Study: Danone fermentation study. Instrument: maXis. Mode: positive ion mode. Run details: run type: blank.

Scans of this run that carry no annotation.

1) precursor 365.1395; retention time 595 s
90.9767: 0.14,
91.9807: 0.01,
158.9640: 0.12,
162.9988: 0.02,
226.9510: 0.20,
227.9554: 0.03,
243.0939: 0.02,
252.8729: 0.01,
320.8741: 0.01,
365.1365: 1.00

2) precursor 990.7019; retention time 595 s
226.9515: 0.68,
362.9282: 0.09,
959.6184: 0.11,
960.1413: 0.16,
960.6444: 0.15,
987.7129: 0.11,
988.6602: 0.70,
989.0738: 0.12,
989.1655: 0.69,
990.6960: 1.00

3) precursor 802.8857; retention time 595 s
158.9631: 0.18,
226.9517: 0.59,
362.9237: 0.22,
430.9138: 0.19,
498.9095: 0.22,
783.5402: 0.91,
783.8752: 1.00,
784.2123: 0.82,
784.5427: 0.17,
802.8885: 0.20

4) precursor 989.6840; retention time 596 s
226.9514: 0.39,
265.9614: 0.08,
362.9240: 0.07,
959.6517: 0.22,
960.1424: 0.11,
960.6468: 0.09,
961.1760: 0.09,
965.6651: 0.10,
966.1555: 0.08,
989.6862: 1.00

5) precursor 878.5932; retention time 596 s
217.1152: 0.06,
226.9515: 0.21,
265.9544: 0.06,
783.8776: 0.12,
844.0858: 0.08,
856.0961: 0.09,
864.3694: 0.09,
874.5887: 0.08,
876.6161: 0.08,
878.5939: 1.00

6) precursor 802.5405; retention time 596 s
158.9628: 0.12,
226.9515: 0.77,
362.9313: 0.16,
430.9128: 0.20,
783.5354: 1.00,
783.8770: 0.89,
784.2122: 0.66,
784.5432: 0.31,
784.8853: 0.11,
802.5443: 0.67

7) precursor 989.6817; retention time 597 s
226.9505: 0.18,
362.9260: 0.05,
959.6541: 0.08,
960.1435: 0.05,
960.6587: 0.05,
965.6559: 0.04,
966.1685: 0.05,
986.6884: 0.05,
987.2117: 0.08,
989.6788: 1.00

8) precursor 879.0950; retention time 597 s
135.0010: 0.06,
158.9630: 0.07,
226.9505: 0.23,
362.9225: 0.10,
844.0542: 0.12,
856.0943: 0.10,
860.5810: 0.08,
861.2524: 0.09,
876.1219: 0.07,
879.1003: 1.00

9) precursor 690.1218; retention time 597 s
216.9176: 0.15,
226.9504: 0.45,
556.8439: 0.13,
667.1082: 0.36,
667.4537: 0.76,
667.7923: 1.00,
668.1252: 0.34,
668.4426: 0.29,
686.4338: 0.45,
687.4473: 0.17

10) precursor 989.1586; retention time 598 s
158.9653: 0.08,
226.9497: 0.31,
959.6387: 0.06,
965.6497: 0.10,
966.1649: 0.07,
966.6652: 0.06,
986.1811: 0.05,
986.6838: 0.07,
987.1692: 0.05,
989.1595: 1.00

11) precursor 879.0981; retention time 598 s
226.9495: 0.37,
783.5602: 0.07,
844.5828: 0.11,
855.5809: 0.10,
856.0979: 0.15,
856.5736: 0.09,
860.2466: 0.09,
876.1396: 0.07,
877.1044: 0.08,
879.0998: 1.00

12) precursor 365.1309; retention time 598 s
90.9773: 0.27,
158.9632: 0.15,
162.9944: 0.02,
163.0629: 0.01,
226.9500: 0.25,
227.9542: 0.02,
243.0969: 0.01,
365.1357: 1.00

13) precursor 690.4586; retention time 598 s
216.9205: 0.15,
226.9488: 0.29,
666.7670: 0.17,
667.1105: 0.48,
667.4606: 1.00,
667.7888: 0.30,
668.1196: 0.69,
686.4285: 0.22,
686.7853: 0.15,
687.1342: 0.20

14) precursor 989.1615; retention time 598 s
226.9502: 0.11,
337.1022: 0.05,
965.6589: 0.05,
966.1623: 0.10,
966.6598: 0.07,
986.1939: 0.07,
986.6900: 0.10,
987.1843: 0.05,
987.2395: 0.04,
989.1640: 1.00

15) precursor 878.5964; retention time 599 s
200.9474: 0.09,
226.9517: 0.27,
336.9288: 0.11,
430.9132: 0.13,
855.5823: 0.09,
856.1030: 0.19,
875.5881: 0.08,
876.1268: 0.15,
876.6396: 0.10,
878.5939: 1.00

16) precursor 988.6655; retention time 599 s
226.9511: 0.12,
227.9567: 0.03,
430.9228: 0.04,
965.6705: 0.07,
966.1359: 0.03,
966.6656: 0.04,
967.1586: 0.02,
986.1855: 0.07,
986.6823: 0.09,
988.6643: 1.00

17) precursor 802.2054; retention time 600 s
158.9653: 0.26,
226.9499: 0.82,
362.9309: 0.22,
430.9099: 0.34,
783.5416: 1.00,
783.8785: 0.76,
784.2105: 0.88,
784.5552: 0.39,
800.5473: 0.39,
802.2095: 0.79

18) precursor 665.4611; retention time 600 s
158.9716: 0.11,
226.9520: 1.00,
248.1595: 0.11,
294.9434: 0.13,
362.9263: 0.91,
387.2335: 0.11,
430.9124: 0.37,
651.7706: 0.13,
662.4114: 0.12,
663.4741: 0.11

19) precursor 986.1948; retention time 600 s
87.0442: 0.45,
90.9761: 0.19,
226.9535: 1.00,
362.9261: 0.26,
430.9160: 0.26,
965.6558: 0.58,
966.1490: 0.57,
966.6459: 0.29,
982.6808: 0.31,
986.1985: 0.34

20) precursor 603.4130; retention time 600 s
90.9786: 0.29,
158.9640: 0.13,
160.9642: 0.09,
226.9492: 0.22,
265.9671: 0.11,
365.1371: 0.13,
483.8284: 0.08,
601.4075: 0.08,
601.5507: 0.18,
603.4108: 1.00

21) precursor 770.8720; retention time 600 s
90.9774: 0.07,
158.9644: 0.24,
226.9520: 1.00,
362.9246: 0.25,
430.9152: 0.34,
431.9211: 0.08,
498.9016: 0.13,
525.3492: 0.08,
566.8813: 0.19,
634.8699: 0.09

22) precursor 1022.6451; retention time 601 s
226.9517: 0.75,
294.9354: 0.11,
298.9754: 0.11,
966.1600: 0.13,
988.6660: 0.74,
989.1674: 1.00,
989.6636: 0.43,
990.1677: 0.41,
990.6824: 0.22,
1018.7205: 0.14

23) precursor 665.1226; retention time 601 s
87.0434: 0.14,
117.0904: 0.25,
158.9626: 0.23,
226.9520: 1.00,
325.2118: 0.13,
362.9237: 0.28,
651.4390: 0.24,
662.4127: 0.17,
663.4379: 0.13,
665.1181: 0.15

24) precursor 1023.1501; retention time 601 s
226.9465: 0.40,
243.9456: 0.14,
365.1452: 0.21,
988.6585: 1.00,
989.1617: 0.64,
989.6655: 0.70,
990.1717: 0.29,
991.1812: 0.18,
1019.1698: 0.16,
1019.6968: 0.14

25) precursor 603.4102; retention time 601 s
81.0742: 0.11,
90.9789: 0.24,
158.9564: 0.12,
226.9514: 0.37,
430.9330: 0.13,
468.9415: 0.09,
600.3838: 0.11,
601.5145: 0.16,
601.5606: 0.24,
603.4031: 1.00

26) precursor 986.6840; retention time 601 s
117.0931: 0.19,
158.9622: 0.18,
226.9500: 1.00,
239.1575: 0.19,
362.9253: 0.48,
430.9183: 0.33,
965.6539: 0.47,
966.1588: 0.52,
966.6546: 0.89,
986.6854: 0.50

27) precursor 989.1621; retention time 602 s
87.0423: 0.02,
158.9618: 0.02,
226.9518: 0.09,
943.1583: 0.02,
965.6605: 0.07,
966.1581: 0.08,
966.6522: 0.05,
986.1750: 0.06,
987.1816: 0.04,
989.1615: 1.00

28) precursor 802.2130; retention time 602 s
226.9503: 0.58,
362.9301: 0.18,
430.9121: 0.31,
498.8987: 0.27,
783.5397: 0.82,
783.8687: 0.92,
784.2094: 0.52,
784.5438: 0.33,
800.5562: 0.24,
802.2051: 1.00

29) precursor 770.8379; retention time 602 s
117.0933: 0.08,
158.9640: 0.28,
159.1432: 0.08,
226.9506: 1.00,
362.9255: 0.22,
430.9120: 0.22,
498.9016: 0.17,
499.8934: 0.06,
566.8795: 0.18,
768.0331: 0.07

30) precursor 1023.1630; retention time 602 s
226.9533: 0.45,
243.9422: 0.18,
362.9278: 0.24,
365.1280: 0.19,
988.6588: 0.87,
989.0838: 0.13,
989.1613: 1.00,
989.6669: 0.55,
990.1661: 0.36,
1019.1915: 0.19

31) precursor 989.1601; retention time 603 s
158.9634: 0.02,
226.9532: 0.08,
965.6763: 0.07,
966.1636: 0.07,
966.6656: 0.05,
967.1646: 0.03,
986.1953: 0.06,
986.6740: 0.03,
987.1958: 0.03,
989.1661: 1.00

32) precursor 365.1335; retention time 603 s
90.9766: 0.23,
92.9811: 0.02,
105.0276: 0.01,
158.9652: 0.12,
184.8899: 0.01,
226.9531: 0.15,
237.1097: 0.01,
243.1039: 0.01,
363.2508: 0.03,
365.1372: 1.00

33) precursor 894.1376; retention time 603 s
158.9639: 0.42,
216.9221: 0.50,
218.9199: 0.19,
226.9515: 1.00,
352.8969: 0.31,
362.9281: 0.20,
825.9106: 0.19,
841.9295: 0.21,
867.2208: 0.19,
876.2188: 0.19

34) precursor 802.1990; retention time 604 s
158.9617: 0.30,
226.9502: 1.00,
362.9287: 0.20,
430.9166: 0.32,
498.9022: 0.28,
783.5365: 0.50,
783.8717: 0.62,
784.2102: 0.66,
784.5506: 0.25,
802.2080: 0.72

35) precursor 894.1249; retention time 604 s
158.9649: 0.09,
226.9516: 0.48,
265.9593: 0.10,
324.8999: 0.10,
352.8096: 0.09,
362.9233: 0.10,
430.9121: 0.11,
784.2872: 0.10,
842.2396: 0.11,
894.1240: 1.00

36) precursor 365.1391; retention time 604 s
90.9771: 0.33,
158.9647: 0.16,
161.0201: 0.02,
226.9528: 0.20,
230.9877: 0.02,
243.1005: 0.03,
298.9602: 0.02,
363.1926: 0.02,
363.2519: 0.02,
365.1350: 1.00

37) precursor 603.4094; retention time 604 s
90.9761: 0.10,
129.9875: 0.08,
158.9638: 0.13,
200.9491: 0.07,
226.9504: 0.13,
296.9986: 0.07,
341.3200: 0.08,
362.9221: 0.11,
557.3994: 0.08,
603.4136: 1.00

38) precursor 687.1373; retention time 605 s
158.9626: 0.14,
226.9482: 0.23,
666.7705: 0.13,
667.0992: 0.29,
667.4493: 0.20,
667.7741: 0.19,
668.1381: 0.09,
685.3461: 0.08,
685.4419: 1.00,
687.1396: 0.59

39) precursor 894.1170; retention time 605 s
158.9634: 0.16,
226.9527: 0.27,
352.8907: 0.14,
362.9337: 0.07,
783.5359: 0.10,
873.3245: 0.07,
891.1217: 0.07,
891.6506: 0.13,
892.5941: 0.07,
894.1250: 1.00

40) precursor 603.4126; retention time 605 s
90.9783: 0.11,
99.0774: 0.08,
162.9980: 0.12,
181.1196: 0.08,
226.9132: 0.08,
226.9509: 0.33,
362.9119: 0.12,
601.5207: 0.14,
601.7667: 0.09,
603.4083: 1.00

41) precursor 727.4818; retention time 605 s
216.9233: 0.20,
226.9518: 0.44,
685.4333: 0.83,
686.4331: 0.22,
686.4709: 0.29,
724.8105: 0.26,
725.1429: 0.40,
725.4825: 0.21,
725.8177: 0.27,
727.4765: 1.00

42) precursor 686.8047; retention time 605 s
90.9760: 0.09,
158.9650: 0.14,
226.9501: 0.25,
352.8982: 0.14,
447.9135: 0.09,
666.7764: 0.12,
667.1129: 0.15,
667.4612: 0.15,
667.7951: 0.33,
686.8051: 1.00

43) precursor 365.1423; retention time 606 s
90.9775: 0.76,
158.9636: 0.30,
161.9707: 0.05,
162.9982: 0.09,
166.2133: 0.04,
226.9516: 1.00,
228.9539: 0.07,
235.1930: 0.04,
243.1012: 0.08,
363.2455: 0.12

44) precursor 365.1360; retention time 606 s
90.9765: 0.14,
158.9652: 0.13,
184.8921: 0.01,
226.9517: 0.24,
243.1029: 0.01,
363.2494: 0.01,
365.1374: 1.00

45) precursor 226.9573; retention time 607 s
90.9768: 1.00,
158.9629: 0.45

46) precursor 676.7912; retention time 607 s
90.9776: 0.24,
200.9504: 0.10,
226.9551: 0.21,
261.8369: 0.11,
337.1028: 0.29,
365.1379: 1.00,
469.9336: 0.11,
664.9367: 0.12,
674.4910: 0.11,
676.7927: 0.63

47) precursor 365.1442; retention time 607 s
90.9773: 0.74,
92.9879: 0.04,
158.9641: 0.68,
160.9681: 0.05,
161.0187: 0.07,
226.9510: 1.00,
227.9584: 0.07,
243.1010: 0.06,
363.2052: 0.11,
363.2408: 0.05

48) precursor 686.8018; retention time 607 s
117.0905: 0.06,
158.9621: 0.06,
226.9519: 0.11,
305.8757: 0.07,
667.0699: 0.07,
667.4499: 0.05,
683.4706: 0.06,
683.9543: 0.08,
684.7968: 0.07,
686.8058: 1.00

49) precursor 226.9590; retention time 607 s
90.9535: 0.04,
90.9770: 1.00,
158.9643: 0.36

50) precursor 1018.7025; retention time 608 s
158.9638: 0.11,
216.9263: 0.11,
226.9516: 0.43,
362.9252: 0.20,
379.9191: 0.13,
988.6619: 0.15,
989.1738: 0.28,
989.6761: 0.16,
1015.7124: 0.12,
1018.6912: 1.00

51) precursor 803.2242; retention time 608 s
158.9641: 0.07,
226.9510: 0.26,
362.9290: 0.09,
430.9160: 0.11,
498.9010: 0.10,
783.5378: 0.15,
783.8735: 0.20,
784.2149: 0.11,
801.5729: 0.06,
803.2230: 1.00

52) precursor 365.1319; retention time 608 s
90.9765: 0.28,
158.9348: 0.01,
158.9639: 0.15,
198.9669: 0.01,
226.9523: 0.21,
228.9581: 0.02,
243.1018: 0.02,
357.8004: 0.02,
363.2438: 0.02,
365.1362: 1.00

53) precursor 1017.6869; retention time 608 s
158.9668: 0.30,
200.9523: 0.20,
226.9502: 0.69,
362.9306: 0.30,
430.9123: 0.22,
566.8970: 0.14,
988.6517: 0.17,
989.1630: 0.14,
1015.7227: 0.21,
1017.6891: 1.00

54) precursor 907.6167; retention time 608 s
158.9634: 0.22,
226.9517: 1.00,
294.9381: 0.11,
298.9785: 0.09,
362.9232: 0.23,
430.9206: 0.27,
634.8738: 0.09,
702.8580: 0.20,
770.8519: 0.22,
907.6190: 0.69

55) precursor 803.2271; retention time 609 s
226.9518: 0.16,
362.9248: 0.05,
430.9148: 0.16,
498.9030: 0.08,
783.5435: 0.09,
783.8824: 0.16,
784.2043: 0.05,
784.5400: 0.05,
801.5699: 0.06,
803.2236: 1.00

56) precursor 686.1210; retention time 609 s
87.0439: 0.05,
90.9779: 0.05,
107.9686: 0.10,
158.9698: 0.05,
175.1286: 0.06,
226.9498: 0.14,
683.4479: 0.13,
683.9429: 0.05,
684.4672: 0.06,
686.1248: 1.00

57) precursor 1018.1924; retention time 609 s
158.9606: 0.11,
200.9549: 0.09,
226.9507: 0.54,
430.9159: 0.08,
498.8985: 0.06,
989.6619: 0.08,
994.6654: 0.07,
995.1812: 0.16,
1015.6920: 0.07,
1018.1887: 1.00

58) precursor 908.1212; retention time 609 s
158.9633: 0.24,
226.9518: 1.00,
362.9281: 0.40,
430.9116: 0.28,
634.8776: 0.25,
702.8597: 0.27,
873.0797: 0.15,
904.1356: 0.13,
905.6312: 0.18,
908.1159: 0.80

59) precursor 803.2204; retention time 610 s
158.9624: 0.08,
226.9520: 0.18,
362.9230: 0.08,
430.9152: 0.07,
498.9063: 0.10,
783.5421: 0.07,
783.8767: 0.08,
784.2167: 0.07,
801.2198: 0.04,
803.2239: 1.00

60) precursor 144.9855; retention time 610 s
121.9659: 1.00,
131.9615: 0.14

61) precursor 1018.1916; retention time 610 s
87.0443: 0.09,
226.9521: 0.23,
988.6630: 0.07,
989.1571: 0.12,
994.6759: 0.13,
995.1760: 0.08,
995.6868: 0.08,
996.1746: 0.08,
1015.2136: 0.14,
1018.1800: 1.00

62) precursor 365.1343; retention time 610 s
90.9766: 0.22,
105.0323: 0.01,
158.9632: 0.20,
184.8814: 0.01,
226.9514: 0.22,
227.9519: 0.03,
310.8430: 0.01,
363.1650: 0.01,
363.2392: 0.02,
365.1356: 1.00

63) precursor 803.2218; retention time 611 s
226.9518: 0.21,
362.9216: 0.11,
430.9156: 0.07,
498.8942: 0.06,
783.5365: 0.13,
783.8678: 0.11,
784.2128: 0.07,
784.5468: 0.08,
801.5651: 0.09,
803.2224: 1.00

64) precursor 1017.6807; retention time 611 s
226.9501: 0.15,
337.1136: 0.09,
362.9301: 0.09,
430.9118: 0.07,
880.8737: 0.06,
994.6693: 0.10,
995.1741: 0.08,
995.6892: 0.07,
1015.6848: 0.07,
1017.6821: 1.00

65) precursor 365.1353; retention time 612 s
90.9765: 0.17,
158.9633: 0.17,
159.9680: 0.02,
162.9997: 0.02,
226.8612: 0.01,
226.9500: 0.23,
252.8724: 0.01,
298.9734: 0.01,
363.2448: 0.02,
365.1352: 1.00

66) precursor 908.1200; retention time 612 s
158.9661: 0.29,
226.9521: 1.00,
294.9418: 0.12,
298.9683: 0.13,
362.9261: 0.26,
430.9178: 0.17,
566.8849: 0.13,
634.8774: 0.16,
872.5792: 0.12,
908.1182: 0.66

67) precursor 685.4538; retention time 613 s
87.0414: 0.50,
216.9125: 0.44,
226.9460: 1.00,
302.2098: 0.45,
371.2525: 0.40,
379.9167: 0.49,
389.2501: 0.43,
447.9038: 0.51,
481.8129: 0.38,
683.4389: 0.89

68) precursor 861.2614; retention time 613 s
90.9784: 0.09,
99.0799: 0.07,
226.9538: 0.37,
420.8860: 0.07,
803.2241: 0.11,
803.9051: 0.07,
841.9073: 0.08,
842.2793: 0.07,
858.5795: 0.10,
861.2657: 1.00

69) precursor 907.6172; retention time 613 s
158.9641: 0.25,
226.9525: 1.00,
362.9273: 0.42,
430.9157: 0.25,
498.9004: 0.14,
566.8864: 0.13,
634.8750: 0.14,
702.8577: 0.11,
903.6035: 0.08,
907.6131: 0.70

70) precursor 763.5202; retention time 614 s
101.0713: 1.00,
102.0737: 0.08,
158.9653: 0.08,
161.0182: 0.05,
226.9509: 0.28,
430.9158: 0.05,
488.8891: 0.07,
490.8722: 0.06,
727.9741: 0.05,
760.5129: 0.05

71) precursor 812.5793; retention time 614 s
150.1277: 1.00,
151.1308: 0.18,
158.9626: 0.06,
226.9500: 0.18,
270.9810: 0.05,
445.0192: 0.04

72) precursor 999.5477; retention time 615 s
226.9497: 0.06,
337.1037: 1.00,
338.1056: 0.16,
685.4355: 0.16,
686.4415: 0.09

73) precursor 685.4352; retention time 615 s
685.4345: 1.00

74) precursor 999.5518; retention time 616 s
337.1038: 1.00,
338.1066: 0.20,
685.4351: 0.17,
686.4370: 0.06

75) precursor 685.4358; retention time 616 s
685.4357: 1.00

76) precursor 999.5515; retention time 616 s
337.1046: 1.00,
338.1070: 0.20,
685.4345: 0.19,
686.4371: 0.06

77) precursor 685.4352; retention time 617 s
226.9535: 0.01,
685.4362: 1.00

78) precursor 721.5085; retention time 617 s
663.4482: 0.06,
685.4366: 1.00,
686.4349: 0.15,
721.5043: 0.15

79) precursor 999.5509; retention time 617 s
337.1038: 1.00,
338.1072: 0.22,
685.4371: 0.16,
686.4367: 0.05

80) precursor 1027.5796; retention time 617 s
226.9521: 0.19,
362.2379: 0.05,
362.9287: 0.05,
365.1364: 1.00,
366.1407: 0.20,
685.4236: 0.08,
1025.6677: 0.07

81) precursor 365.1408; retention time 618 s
90.9768: 0.24,
158.1462: 0.02,
158.9628: 0.21,
159.9674: 0.01,
226.9503: 0.22,
232.0807: 0.01,
243.0974: 0.03,
363.2472: 0.05,
363.3584: 0.02,
365.1368: 1.00

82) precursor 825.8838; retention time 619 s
216.9178: 0.13,
226.9492: 0.26,
686.4409: 0.10,
802.8842: 0.93,
803.2189: 1.00,
803.5523: 0.77,
803.8907: 0.31,
821.8945: 0.13,
822.2177: 0.19,
823.5300: 0.11

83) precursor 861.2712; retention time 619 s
158.9618: 0.13,
216.9184: 0.10,
226.9534: 0.29,
802.8837: 0.13,
803.2175: 0.32,
803.5511: 0.14,
803.8786: 0.08,
859.0740: 0.08,
859.6061: 0.09,
861.2590: 1.00

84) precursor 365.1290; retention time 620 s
90.9773: 1.00,
158.9635: 0.61,
159.9665: 0.06,
162.9972: 0.06,
226.9511: 0.95,
228.9574: 0.10,
363.2434: 0.05

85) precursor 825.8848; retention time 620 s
226.9505: 0.25,
802.8862: 1.00,
803.1540: 0.11,
803.2227: 0.83,
803.5557: 0.98,
803.9064: 0.24,
804.5511: 0.11,
822.2138: 0.20,
822.5616: 0.11,
823.5362: 0.14

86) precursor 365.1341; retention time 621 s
90.9764: 0.22,
101.0795: 0.01,
158.9637: 0.18,
161.0161: 0.01,
162.9952: 0.01,
226.9508: 0.24,
228.9597: 0.01,
299.9756: 0.01,
363.2416: 0.02,
365.1346: 1.00

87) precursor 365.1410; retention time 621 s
90.9765: 0.23,
158.9293: 0.01,
158.9636: 0.18,
226.9513: 0.26,
227.9467: 0.02,
228.9499: 0.01,
243.1030: 0.02,
363.2379: 0.02,
365.1359: 1.00

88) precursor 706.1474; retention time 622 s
158.9641: 0.36,
226.9524: 1.00,
362.9264: 0.14,
365.1353: 0.13,
430.9130: 0.40,
498.8928: 0.13,
687.1348: 0.10,
704.1403: 0.13,
704.4703: 0.11,
706.1434: 0.65

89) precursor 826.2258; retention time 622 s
158.9646: 0.11,
216.9292: 0.08,
226.9511: 0.28,
802.5451: 0.08,
802.8867: 0.80,
803.2239: 1.00,
803.5600: 0.75,
803.8852: 0.39,
822.2271: 0.16,
823.5380: 0.10

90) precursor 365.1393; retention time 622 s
90.9777: 0.17,
91.9832: 0.02,
158.9640: 0.17,
159.9756: 0.01,
162.9960: 0.02,
226.9510: 0.19,
305.1386: 0.01,
363.2437: 0.02,
363.2787: 0.01,
365.1359: 1.00

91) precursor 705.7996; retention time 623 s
158.9653: 0.40,
226.9512: 1.00,
227.9521: 0.11,
362.9252: 0.21,
365.1374: 0.22,
430.9124: 0.40,
431.9250: 0.10,
498.9000: 0.15,
687.1299: 0.10,
705.8052: 0.85

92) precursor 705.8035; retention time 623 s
158.9633: 0.26,
197.1171: 0.07,
200.9520: 0.09,
226.9508: 0.77,
294.9375: 0.10,
362.9292: 0.32,
365.1372: 0.25,
430.9138: 0.54,
498.8977: 0.11,
705.8047: 1.00

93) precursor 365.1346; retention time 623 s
90.9766: 0.32,
158.9651: 0.13,
162.9972: 0.02,
226.9524: 0.27,
227.9526: 0.02,
243.0926: 0.02,
363.2436: 0.02,
365.1353: 1.00

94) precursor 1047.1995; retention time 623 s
158.9621: 0.13,
216.9227: 0.09,
226.9504: 0.46,
227.9545: 0.09,
362.9323: 0.13,
430.9132: 0.20,
472.9110: 0.08,
770.8558: 0.07,
1018.1924: 0.11,
1047.2058: 1.00

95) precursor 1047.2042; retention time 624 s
87.0447: 0.10,
174.9559: 0.06,
226.9525: 0.26,
362.9269: 0.17,
566.8851: 0.07,
770.8555: 0.05,
1018.6867: 0.06,
1044.2443: 0.05,
1045.5818: 0.07,
1047.2065: 1.00

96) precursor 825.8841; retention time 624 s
158.9647: 0.09,
226.9503: 0.25,
802.8815: 0.82,
803.2209: 1.00,
803.5574: 0.71,
803.8890: 0.51,
821.5452: 0.09,
822.2275: 0.25,
822.5600: 0.15,
823.5309: 0.12

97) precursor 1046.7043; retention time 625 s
158.9668: 0.06,
226.9502: 0.57,
362.9281: 0.19,
430.9119: 0.20,
770.8478: 0.08,
906.8295: 0.08,
1023.6949: 0.07,
1024.7317: 0.06,
1044.2343: 0.11,
1046.7019: 1.00

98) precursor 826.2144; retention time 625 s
226.9522: 0.11,
802.8869: 0.73,
803.1092: 0.10,
803.2263: 1.00,
803.5621: 0.70,
803.8935: 0.36,
804.2313: 0.12,
821.8742: 0.10,
822.2283: 0.17,
822.5715: 0.09

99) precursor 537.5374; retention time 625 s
200.9546: 0.10,
226.9457: 0.06,
265.9653: 0.07,
281.2935: 0.21,
282.2810: 1.00,
283.2812: 0.13,
299.3126: 0.24,
300.3098: 0.11,
309.3387: 0.06,
537.5387: 0.58

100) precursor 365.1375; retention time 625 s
78.9732: 0.01,
90.9768: 0.16,
123.0454: 0.01,
130.8789: 0.01,
158.9634: 0.11,
162.9972: 0.02,
183.1889: 0.01,
226.9523: 0.19,
363.2426: 0.01,
365.1347: 1.00

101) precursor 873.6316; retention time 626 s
158.9634: 0.08,
226.9521: 0.33,
362.9299: 0.09,
559.5177: 1.00,
560.5223: 0.40,
561.5297: 0.08

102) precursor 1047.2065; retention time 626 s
226.9496: 0.21,
362.9278: 0.05,
430.9124: 0.08,
498.9054: 0.04,
803.5496: 0.04,
1023.7286: 0.08,
1024.2064: 0.05,
1044.7313: 0.08,
1045.2313: 0.04,
1047.2065: 1.00

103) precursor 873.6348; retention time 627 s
158.9631: 0.06,
226.9505: 0.21,
337.1047: 0.08,
430.9089: 0.07,
559.5181: 1.00,
560.5208: 0.38,
561.5332: 0.06

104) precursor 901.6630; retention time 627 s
158.9634: 0.09,
226.9514: 0.43,
294.9397: 0.06,
362.9249: 0.15,
365.1355: 0.07,
559.5176: 1.00,
560.5224: 0.45,
561.5137: 0.09,
899.6232: 0.10,
899.9565: 0.06

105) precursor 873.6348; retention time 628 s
158.9641: 0.05,
226.9530: 0.17,
337.1056: 0.06,
362.9263: 0.07,
559.5192: 1.00,
560.5232: 0.28,
561.5228: 0.06,
566.8932: 0.07

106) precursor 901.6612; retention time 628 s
158.9642: 0.06,
226.9520: 0.35,
362.9228: 0.13,
365.1368: 0.14,
430.9111: 0.13,
559.5188: 1.00,
560.5187: 0.31,
561.5252: 0.04,
879.6064: 0.05,
899.6324: 0.05

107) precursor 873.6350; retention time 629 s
158.9647: 0.07,
226.9509: 0.32,
337.1041: 0.06,
362.9273: 0.07,
430.8950: 0.04,
498.8954: 0.06,
559.5200: 1.00,
560.5219: 0.40,
561.5331: 0.07,
566.8849: 0.09

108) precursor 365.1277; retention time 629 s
90.9768: 0.97,
104.0071: 0.06,
141.0316: 0.08,
158.9639: 0.95,
159.9689: 0.06,
163.0724: 0.08,
226.9514: 1.00,
230.9828: 0.06,
363.1792: 0.09,
363.2443: 0.24

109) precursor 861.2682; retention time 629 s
226.9520: 0.17,
354.8723: 0.05,
438.7812: 0.05,
802.9020: 0.07,
803.2200: 0.06,
803.5618: 0.14,
803.8934: 0.09,
813.2241: 0.05,
859.6191: 0.05,
861.2654: 1.00

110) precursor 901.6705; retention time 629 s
158.9661: 0.21,
226.9282: 0.07,
226.9522: 0.38,
362.9246: 0.14,
365.1436: 0.11,
430.9101: 0.08,
559.5179: 1.00,
560.5246: 0.36,
561.5291: 0.10,
899.6281: 0.13

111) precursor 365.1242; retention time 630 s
90.9770: 1.00,
158.9639: 0.58,
202.0742: 0.04,
226.9509: 0.87,
322.8502: 0.05,
363.2435: 0.06

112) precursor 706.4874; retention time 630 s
158.9649: 0.06,
200.1175: 0.03,
226.9513: 0.32,
362.9259: 0.13,
365.1363: 0.06,
430.9092: 0.16,
704.1403: 0.04,
704.4929: 0.06,
704.9750: 0.04,
706.4816: 1.00

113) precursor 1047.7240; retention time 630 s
158.9618: 0.08,
226.9505: 0.33,
362.9287: 0.08,
430.9080: 0.12,
1023.6954: 0.08,
1024.7134: 0.09,
1025.2075: 0.09,
1044.2196: 0.07,
1045.2495: 0.08,
1047.7145: 1.00

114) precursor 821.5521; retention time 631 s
158.9657: 0.15,
226.9465: 0.29,
243.9438: 0.10,
685.4277: 0.09,
802.8860: 0.70,
803.2267: 1.00,
803.5583: 0.74,
803.8966: 0.26,
804.2263: 0.20,
821.5602: 0.72

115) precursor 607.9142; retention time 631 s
158.9621: 0.07,
200.9494: 0.22,
226.9503: 0.22,
336.9228: 0.11,
337.1027: 0.09,
472.8951: 0.09,
516.3464: 0.08,
597.3901: 0.07,
605.4352: 0.16,
607.9120: 1.00

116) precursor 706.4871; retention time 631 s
158.9631: 0.08,
226.9519: 0.26,
294.9369: 0.03,
362.9294: 0.11,
365.1366: 0.09,
430.9123: 0.24,
431.9204: 0.04,
498.8985: 0.03,
704.4720: 0.06,
706.4832: 1.00

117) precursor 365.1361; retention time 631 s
90.9768: 0.19,
158.9201: 0.01,
158.9642: 0.16,
161.0193: 0.01,
162.9965: 0.01,
226.9522: 0.20,
230.9877: 0.01,
243.1017: 0.02,
363.2591: 0.01,
365.1355: 1.00

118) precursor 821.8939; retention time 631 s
226.9521: 0.12,
362.9277: 0.11,
685.4316: 0.09,
802.8922: 0.80,
803.2253: 1.00,
803.5580: 0.63,
803.9016: 0.20,
804.2245: 0.16,
820.2328: 0.08,
821.8906: 0.63
